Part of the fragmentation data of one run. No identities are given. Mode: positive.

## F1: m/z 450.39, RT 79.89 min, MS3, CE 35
#m/z (Th)	rel_int
391.2598	100
163.0654	16
207.8164	8
267.4149	4
255.2083	4
211.1620	3

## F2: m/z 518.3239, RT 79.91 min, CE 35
#m/z (Th)	rel_int
500.3930	100
184.0197	17

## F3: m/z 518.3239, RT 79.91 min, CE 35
#m/z (Th)	rel_int
500.3792	100
501.3648	29
183.9687	20

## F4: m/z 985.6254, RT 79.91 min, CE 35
#m/z (Th)	rel_int
518.3376	100
468.3322	64
500.4984	32
450.2466	24
621.3561	9
570.9888	7
532.3351	7
482.3307	4
926.7731	4
571.6615	3

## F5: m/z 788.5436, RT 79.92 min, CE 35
#m/z (Th)	rel_int
603.5803	100

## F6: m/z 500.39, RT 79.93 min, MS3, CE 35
#m/z (Th)	rel_int
441.3488	100

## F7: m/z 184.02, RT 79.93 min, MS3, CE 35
#m/z (Th)	rel_int
86.0381	100
124.9009	68
59.9371	15
166.0365	12
85.4206	5
103.9756	3

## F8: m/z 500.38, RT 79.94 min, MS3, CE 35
#m/z (Th)	rel_int
441.2863	100
442.2405	4
163.0027	2
181.0086	2

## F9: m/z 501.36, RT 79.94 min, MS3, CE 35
#m/z (Th)	rel_int
442.3464	100
441.3034	21

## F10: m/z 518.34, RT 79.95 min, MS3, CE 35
#m/z (Th)	rel_int
500.3687	100
183.9883	11

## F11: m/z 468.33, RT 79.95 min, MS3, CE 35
#m/z (Th)	rel_int
450.4363	100
184.0114	24

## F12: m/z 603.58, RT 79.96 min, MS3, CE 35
#m/z (Th)	rel_int
265.3697	100
267.1610	37
319.4188	33
321.5148	32
263.2520	26
247.3774	16
529.4864	15
339.1633	14
217.1495	13
339.7939	13
485.9534	12
207.2803	9
388.3553	8
179.4149	6
341.6876	6
417.9026	5
501.4119	5
237.4117	4

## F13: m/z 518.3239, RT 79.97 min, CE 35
#m/z (Th)	rel_int
500.4098	100
501.3492	23
184.0134	18

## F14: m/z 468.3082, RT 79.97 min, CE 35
#m/z (Th)	rel_int
450.3531	100
184.0040	18

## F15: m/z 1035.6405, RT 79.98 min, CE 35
#m/z (Th)	rel_int
518.3143	100
500.4366	36
621.2562	11
532.4021	5

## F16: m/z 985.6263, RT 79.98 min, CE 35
#m/z (Th)	rel_int
518.4489	100
468.3792	79
500.3483	36
450.4492	28
532.4379	9
621.3110	9
571.2289	9
482.2646	4
967.2410	3
926.4891	2

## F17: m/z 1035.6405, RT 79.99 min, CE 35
#m/z (Th)	rel_int
518.3464	100
500.3807	33
519.4417	27
621.2976	10
501.4192	9
532.3644	9
622.3852	4

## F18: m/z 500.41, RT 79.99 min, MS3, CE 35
#m/z (Th)	rel_int
441.3053	100
442.3616	20
162.8981	3

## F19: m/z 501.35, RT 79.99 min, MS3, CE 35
#m/z (Th)	rel_int
442.3435	100
441.3574	39
318.3103	7

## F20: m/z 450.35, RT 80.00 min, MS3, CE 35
#m/z (Th)	rel_int
391.2596	100
162.9651	3
211.0291	3

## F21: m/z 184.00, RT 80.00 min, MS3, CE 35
#m/z (Th)	rel_int
85.9712	100
124.9022	22
59.8365	6
104.0505	5

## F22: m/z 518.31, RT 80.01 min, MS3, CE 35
#m/z (Th)	rel_int
500.4678	100
184.0697	17

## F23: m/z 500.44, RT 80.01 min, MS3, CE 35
#m/z (Th)	rel_int
441.3385	100
235.1145	7
175.0908	5
143.2464	4

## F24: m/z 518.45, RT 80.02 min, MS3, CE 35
#m/z (Th)	rel_int
500.4985	100
184.0104	19

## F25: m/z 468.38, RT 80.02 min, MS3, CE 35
#m/z (Th)	rel_int
450.3840	100
183.9796	10

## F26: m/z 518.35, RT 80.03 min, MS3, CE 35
#m/z (Th)	rel_int
500.3878	100
184.0738	24

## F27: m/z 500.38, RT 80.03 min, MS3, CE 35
#m/z (Th)	rel_int
441.3384	100
442.3499	20
173.1105	18
163.1234	15
180.8518	13
154.9355	11
305.7474	7
204.8516	4

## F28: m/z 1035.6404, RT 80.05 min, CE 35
#m/z (Th)	rel_int
518.3392	100
500.4329	36
621.2594	10
532.4587	6
976.5396	3

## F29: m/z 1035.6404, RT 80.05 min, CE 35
#m/z (Th)	rel_int
518.3654	100
500.3961	35
519.4075	24
621.2973	10
501.3894	7
532.3167	5
622.2907	3

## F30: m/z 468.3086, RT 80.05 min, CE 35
#m/z (Th)	rel_int
450.3745	100
184.0483	19

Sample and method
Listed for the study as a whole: food metagenome, blank sample
MS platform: LTQ-FT (Thermo Fisher Scientific)
Run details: food: Bread; organism: food metagenome
Study: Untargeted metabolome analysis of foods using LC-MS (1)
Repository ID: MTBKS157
